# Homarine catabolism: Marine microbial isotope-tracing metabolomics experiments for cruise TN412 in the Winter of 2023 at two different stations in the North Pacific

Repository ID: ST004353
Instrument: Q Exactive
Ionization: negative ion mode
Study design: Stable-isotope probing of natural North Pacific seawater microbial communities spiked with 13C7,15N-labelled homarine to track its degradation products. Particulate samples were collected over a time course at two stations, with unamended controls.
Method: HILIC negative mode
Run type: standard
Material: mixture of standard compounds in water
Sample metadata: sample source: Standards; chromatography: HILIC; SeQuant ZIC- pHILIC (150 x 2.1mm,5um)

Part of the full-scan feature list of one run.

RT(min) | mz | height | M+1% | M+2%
0.08 | 148.015 | 1.2e5 | - | -
0.08 | 114.030 | 8.1e4 | - | -
0.08 | 123.924 | 5.4e4 | - | -
0.09 | 115.003 | 1.2e5 | - | -
0.09 | 84.950 | 6.4e4 | - | -
0.13 | 136.891 | 5.6e4 | - | -
0.14 | 100.984 | 1.3e5 | - | -
0.14 | 114.935 | 6.4e4 | - | -
0.16 | 311.169 | 4.5e4 | - | -
0.17 | 293.176 | 6.0e4 | - | -
0.17 | 180.958 | 5.3e4 | - | -
0.21 | 61.998 | 9.0e4 | - | -
0.21 | 175.062 | 8.9e4 | - | -
0.21 | 116.934 | 4.6e4 | - | -
0.21 | 74.990 | 4.3e4 | - | -
0.22 | 63.991 | 6.7e4 | - | -
0.22 | 283.630 | 3.9e4 | - | -
0.22 | 123.970 | 2.8e4 | - | -
0.24 | 173.082 | 6.6e4 | - | -
0.27 | 100.985 | 1.3e5 | - | -
0.27 | 122.966 | 9.2e4 | - | -
0.29 | 84.950 | 3.0e4 | - | -
0.32 | 162.959 | 6.5e4 | - | -
0.32 | 80.011 | 5.8e4 | - | -
0.33 | 214.080 | 1.6e5 | - | -
0.33 | 188.939 | 6.0e4 | - | -
0.33 | 228.932 | 5.2e4 | - | -
0.33 | 108.019 | 4.8e4 | - | -
0.37 | 325.185 | 3.3e4 | - | -
0.37 | 239.113 | 2.6e4 | - | -
0.38 | 117.091 | 8.5e4 | - | -
0.38 | 119.060 | 4.3e4 | - | -
0.40 | 113.035 | 3.0e4 | - | -
0.41 | 76.987 | 4.7e4 | - | -
0.41 | 227.058 | 3.5e4 | - | -
0.41 | 187.062 | 2.4e4 | - | -
0.43 | 61.017 | 1.1e5 | - | -
0.43 | 89.013 | 4.5e4 | - | -
0.44 | 130.040 | 1.2e5 | - | -
0.44 | 114.935 | 6.3e4 | - | -
